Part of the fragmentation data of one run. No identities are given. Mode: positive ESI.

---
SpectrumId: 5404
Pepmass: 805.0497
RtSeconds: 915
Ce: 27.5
mass_to_charge: [67.0543, 69.0536, 71.0729, 81.0698, 86.0963, 93.0698, 95.0853, 109.1009, 121.1008, 123.1167, 146.9815, 147.9849, 164.9920, 184.0730, 263.2365, 465.2381, 599.5026, 600.5045, 621.4839, 622.4870, 745.4764, 746.4841]
rel_int: [0.028, 0.017, 0.014, 0.033, 0.316, 0.013, 0.037, 0.017, 0.018, 0.015, 1.000, 0.015, 0.021, 0.194, 0.020, 0.037, 0.113, 0.051, 0.391, 0.182, 0.064, 0.030]

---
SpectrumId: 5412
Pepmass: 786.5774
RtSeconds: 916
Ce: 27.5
mass_to_charge: [60.0812, 67.0542, 69.0699, 81.0698, 83.0856, 86.0963, 87.0996, 95.0853, 109.1012, 121.1011, 123.1166, 124.9992, 184.0730, 185.0766, 186.0774, 187.0807, 188.0820, 265.2517, 601.5179]
rel_int: [0.013, 0.012, 0.010, 0.031, 0.018, 0.052, 0.017, 0.023, 0.017, 0.012, 0.013, 0.015, 1.000, 0.396, 0.365, 0.073, 0.011, 0.012, 0.103]

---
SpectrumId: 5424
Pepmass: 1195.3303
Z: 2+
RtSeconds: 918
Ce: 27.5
mass_to_charge: [51.9186, 53.4432, 57.0605, 66.4519, 69.0532, 86.0963, 91.8120, 130.4174, 133.8897, 140.0845, 146.9814, 169.9944, 177.8074, 184.0738, 218.2210, 248.1360, 274.6707, 302.1086, 380.7488, 446.1535, 465.2379, 599.4986, 621.4841, 622.4884, 745.4742, 746.4752, 804.5454]
rel_int: [0.037, 0.041, 0.041, 0.045, 0.044, 0.564, 0.234, 0.052, 0.048, 0.055, 0.942, 0.050, 0.047, 0.414, 0.049, 0.050, 0.047, 0.055, 0.048, 0.050, 0.064, 0.311, 1.000, 0.115, 0.380, 0.097, 0.272]

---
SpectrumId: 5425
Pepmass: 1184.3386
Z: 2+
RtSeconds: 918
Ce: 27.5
mass_to_charge: [58.8622, 59.4782, 67.1038, 80.8680, 83.1272, 85.2278, 86.0963, 91.8092, 130.8875, 131.3606, 146.9813, 184.0730, 243.4705, 244.5723, 408.4527, 502.3268, 504.9590, 599.4922, 606.8706, 621.4859, 622.4942, 804.5463, 1272.7850, 2106.6599]
rel_int: [0.016, 0.016, 0.015, 0.019, 0.017, 0.019, 0.114, 0.070, 0.015, 0.017, 0.146, 1.000, 0.018, 0.018, 0.020, 0.022, 0.021, 0.034, 0.021, 0.141, 0.035, 0.033, 0.027, 0.026]

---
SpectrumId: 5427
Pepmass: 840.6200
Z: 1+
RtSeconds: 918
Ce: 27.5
mass_to_charge: [86.0964, 184.0730, 502.3260]
rel_int: [0.036, 1.000, 0.011]

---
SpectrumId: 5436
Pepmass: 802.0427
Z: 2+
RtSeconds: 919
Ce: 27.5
mass_to_charge: [55.8138, 81.0697, 86.0963, 87.6534, 91.8094, 95.0853, 104.1068, 109.1016, 123.1171, 146.9814, 163.0148, 168.6958, 181.0243, 184.0730, 362.1758, 362.6713, 407.6884, 443.2567, 497.8077, 502.2640, 502.3282, 502.3836, 503.3323, 521.3007, 521.8057, 599.5043, 619.4698, 661.4197, 661.9236, 743.4496, 744.2057, 761.4368, 782.2994, 820.5161, 1104.5377, 1507.6268]
rel_int: [0.031, 0.036, 0.430, 0.019, 0.092, 0.031, 0.035, 0.025, 0.023, 0.109, 0.024, 0.021, 0.023, 0.511, 0.037, 0.019, 0.020, 0.081, 0.021, 0.051, 1.000, 0.021, 0.261, 0.036, 0.086, 0.112, 0.269, 0.033, 0.070, 0.030, 0.021, 0.031, 0.023, 0.036, 0.023, 0.023]

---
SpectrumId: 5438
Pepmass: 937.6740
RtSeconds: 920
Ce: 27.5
mass_to_charge: [86.0962, 184.0730]
rel_int: [0.015, 1.000]

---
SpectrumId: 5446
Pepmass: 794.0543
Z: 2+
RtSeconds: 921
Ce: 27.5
mass_to_charge: [67.0543, 72.0444, 81.0697, 86.0963, 95.0854, 104.1067, 146.9815, 162.9556, 184.0730, 185.0766, 310.2726, 311.2772, 385.2727, 386.2770, 502.3283, 503.3341, 599.4985, 600.5055, 621.4847, 622.4863, 745.4734, 746.4797, 804.5479, 805.5486]
rel_int: [0.012, 0.014, 0.015, 0.097, 0.013, 0.011, 0.154, 0.020, 1.000, 0.053, 0.011, 0.011, 0.017, 0.031, 0.061, 0.014, 0.026, 0.012, 0.123, 0.044, 0.036, 0.019, 0.029, 0.016]

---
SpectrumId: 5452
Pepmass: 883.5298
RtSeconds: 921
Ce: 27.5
mass_to_charge: [86.0963, 124.9996, 184.0730, 185.0764, 283.0182, 502.3275]
rel_int: [0.058, 0.012, 1.000, 0.058, 0.107, 0.041]

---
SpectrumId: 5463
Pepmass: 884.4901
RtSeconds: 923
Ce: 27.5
mass_to_charge: [86.0961, 95.0852, 184.0730, 185.0765, 186.0774, 207.9967, 273.9968, 283.0179, 285.9981, 502.3264, 503.3310]
rel_int: [0.075, 0.011, 1.000, 0.116, 0.031, 0.023, 0.024, 0.101, 0.025, 0.081, 0.036]

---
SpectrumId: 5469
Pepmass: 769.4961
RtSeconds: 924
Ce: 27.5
mass_to_charge: [86.0962, 124.9996, 184.0730, 185.0766, 195.0025, 575.5034]
rel_int: [0.037, 0.012, 1.000, 0.114, 0.212, 0.020]

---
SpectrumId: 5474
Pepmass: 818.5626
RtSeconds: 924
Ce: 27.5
mass_to_charge: [86.0963, 184.0730, 385.2717]
rel_int: [0.044, 1.000, 0.034]

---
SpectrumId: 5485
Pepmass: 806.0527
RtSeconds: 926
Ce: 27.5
mass_to_charge: [86.0963, 124.9996, 146.9815, 184.0730, 600.5074, 621.4835, 622.4874, 623.4899, 746.4775]
rel_int: [0.091, 0.015, 0.166, 1.000, 0.023, 0.014, 0.075, 0.020, 0.010]

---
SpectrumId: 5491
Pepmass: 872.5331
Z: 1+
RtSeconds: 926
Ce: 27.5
mass_to_charge: [69.0534, 81.0698, 86.0148, 86.0963, 95.0859, 146.9814, 184.0733, 312.8261, 416.1621, 465.2343, 599.5010, 621.4841, 629.3619, 712.0016, 720.1257, 740.6626, 745.4755, 804.5450]
rel_int: [0.034, 0.033, 0.026, 0.458, 0.031, 1.000, 0.138, 0.025, 0.031, 0.038, 0.312, 0.889, 0.029, 0.028, 0.036, 0.035, 0.263, 0.143]

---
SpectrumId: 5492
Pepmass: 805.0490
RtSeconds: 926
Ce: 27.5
mass_to_charge: [67.0543, 69.0498, 69.0536, 71.0729, 81.0699, 86.0963, 95.0854, 109.1010, 123.1167, 146.9815, 147.9850, 164.9922, 175.1485, 184.0732, 263.2356, 465.2373, 599.5032, 600.5095, 621.4844, 622.4872, 745.4734, 746.4841]
rel_int: [0.029, 0.010, 0.018, 0.011, 0.045, 0.320, 0.036, 0.020, 0.026, 1.000, 0.021, 0.024, 0.017, 0.068, 0.029, 0.044, 0.126, 0.056, 0.445, 0.217, 0.063, 0.025]

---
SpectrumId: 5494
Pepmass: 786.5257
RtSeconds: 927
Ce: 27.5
mass_to_charge: [60.0810, 86.0963, 87.0995, 95.0853, 124.9996, 184.0730, 185.0766, 186.0774, 187.0808, 188.0822, 601.5186]
rel_int: [0.014, 0.049, 0.021, 0.011, 0.017, 1.000, 0.403, 0.396, 0.088, 0.011, 0.048]

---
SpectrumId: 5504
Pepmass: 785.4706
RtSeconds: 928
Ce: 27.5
mass_to_charge: [60.0810, 86.0963, 87.0996, 124.9995, 184.0730, 185.0765, 186.0773, 187.0807]
rel_int: [0.012, 0.043, 0.012, 0.015, 1.000, 0.289, 0.169, 0.012]

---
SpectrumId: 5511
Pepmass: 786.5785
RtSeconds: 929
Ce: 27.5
mass_to_charge: [67.0543, 81.0698, 86.0963, 87.0995, 95.0853, 109.1012, 124.9997, 184.0731, 185.0767, 186.0775, 187.0808, 188.0820, 210.9765, 601.5174]
rel_int: [0.011, 0.013, 0.048, 0.016, 0.018, 0.012, 0.013, 1.000, 0.386, 0.400, 0.092, 0.016, 0.029, 0.061]

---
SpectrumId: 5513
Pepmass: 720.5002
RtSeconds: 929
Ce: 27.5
mass_to_charge: [86.0963, 104.1068, 124.9996, 184.0731, 185.0766, 336.2297, 385.2732]
rel_int: [0.034, 0.015, 0.013, 1.000, 0.123, 0.011, 0.028]

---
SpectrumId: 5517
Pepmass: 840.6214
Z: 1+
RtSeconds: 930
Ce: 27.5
mass_to_charge: [86.0963, 184.0731]
rel_int: [0.028, 1.000]

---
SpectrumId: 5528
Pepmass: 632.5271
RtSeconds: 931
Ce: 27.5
mass_to_charge: [60.0809, 102.1276]
rel_int: [0.021, 1.000]

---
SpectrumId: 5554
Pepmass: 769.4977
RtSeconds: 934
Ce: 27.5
mass_to_charge: [57.0702, 67.0542, 71.0854, 81.0700, 83.0852, 85.1010, 86.0963, 95.0854, 109.1011, 123.1164, 176.9920, 184.0730, 185.0764, 195.0026, 575.5022, 597.4846]
rel_int: [0.021, 0.010, 0.015, 0.023, 0.011, 0.012, 0.037, 0.023, 0.019, 0.014, 0.029, 0.846, 0.090, 1.000, 0.095, 0.048]

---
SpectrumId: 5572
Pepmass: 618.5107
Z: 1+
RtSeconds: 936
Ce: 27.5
mass_to_charge: [88.1120, 104.9997, 264.2677]
rel_int: [1.000, 0.010, 0.010]

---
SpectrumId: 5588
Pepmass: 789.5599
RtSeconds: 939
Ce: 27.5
mass_to_charge: [67.0543, 69.0699, 79.0541, 81.0698, 83.0853, 86.0962, 91.0541, 93.0698, 95.0853, 97.1011, 105.0697, 107.0854, 109.1010, 117.0697, 119.0854, 121.1010, 124.9997, 129.0696, 131.0855, 133.1011, 135.1165, 147.1168, 184.0730, 185.0766, 601.5172, 648.5048]
rel_int: [0.035, 0.014, 0.023, 0.048, 0.014, 0.050, 0.028, 0.032, 0.035, 0.011, 0.016, 0.015, 0.023, 0.012, 0.013, 0.019, 0.019, 0.010, 0.015, 0.012, 0.012, 0.012, 1.000, 0.119, 0.051, 0.098]

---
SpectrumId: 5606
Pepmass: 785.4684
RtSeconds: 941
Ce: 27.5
mass_to_charge: [86.0963, 87.0996, 104.1068, 124.9996, 184.0731, 185.0766, 186.0774, 187.0809, 210.9764]
rel_int: [0.045, 0.010, 0.010, 0.016, 1.000, 0.293, 0.163, 0.014, 0.012]

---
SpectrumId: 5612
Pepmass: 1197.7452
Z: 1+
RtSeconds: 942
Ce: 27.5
mass_to_charge: [95.0853, 179.0344, 184.0735, 236.2366, 252.2675, 264.2257, 264.2680, 265.2706, 272.0743, 282.2780, 290.0869, 499.5403, 518.5281, 527.6596, 530.5281, 532.5462, 548.5374, 649.8371, 688.0356, 710.5882, 888.6144, 1177.3586]
rel_int: [0.012, 0.012, 0.017, 0.039, 0.091, 0.018, 1.000, 0.021, 0.012, 0.110, 0.051, 0.011, 0.038, 0.011, 0.043, 0.016, 0.151, 0.010, 0.012, 0.019, 0.014, 0.012]

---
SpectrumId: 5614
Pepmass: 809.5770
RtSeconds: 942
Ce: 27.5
mass_to_charge: [81.0697, 86.0963, 167.9795, 184.0730, 185.0765, 186.0772, 187.0806, 207.9972, 463.2186, 669.4828]
rel_int: [0.011, 0.039, 0.010, 1.000, 0.238, 0.128, 0.010, 0.010, 0.010, 0.018]

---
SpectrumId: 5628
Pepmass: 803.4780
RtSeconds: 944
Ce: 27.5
mass_to_charge: [67.0546, 86.0963, 115.0066, 136.9400, 146.9813, 161.9710, 179.9820, 184.0729, 185.0765, 473.1974, 599.4959, 613.5310, 620.4738, 621.4847, 698.6858, 760.4390]
rel_int: [0.037, 0.252, 0.030, 0.151, 0.632, 0.042, 1.000, 0.988, 0.037, 0.058, 0.100, 0.034, 0.039, 0.393, 0.034, 0.049]

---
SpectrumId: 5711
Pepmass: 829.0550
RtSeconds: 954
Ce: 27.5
mass_to_charge: [57.0701, 67.0544, 69.0699, 71.0731, 71.0857, 79.0544, 81.0699, 85.1010, 86.0963, 87.0998, 91.0541, 93.0698, 95.0855, 117.0697, 119.0859, 131.0851, 145.1018, 146.9816, 164.9921, 184.0730, 441.2360, 513.2375, 537.7394, 550.3336, 623.5033, 624.5108, 645.4840, 646.4872, 646.5976, 769.4755, 770.4792]
rel_int: [0.016, 0.011, 0.012, 0.031, 0.013, 0.014, 0.028, 0.011, 0.524, 0.015, 0.033, 0.029, 0.041, 0.011, 0.014, 0.016, 0.011, 1.000, 0.015, 0.014, 0.036, 0.055, 0.011, 0.011, 0.145, 0.050, 0.938, 0.445, 0.015, 0.095, 0.039]

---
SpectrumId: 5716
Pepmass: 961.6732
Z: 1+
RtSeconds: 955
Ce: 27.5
mass_to_charge: [86.0963, 184.0730]
rel_int: [0.015, 1.000]

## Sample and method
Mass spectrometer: Thermo Q Exactive Orbitrap
Sample: run type: pooled QC; method: positive mode; sample source: Heart; material: Heart; chromatography: Reversed phase; Imtakt Cadenza CD-C18 (150 x 2.1mm, 3um); treatment: High Fat Diet
Title: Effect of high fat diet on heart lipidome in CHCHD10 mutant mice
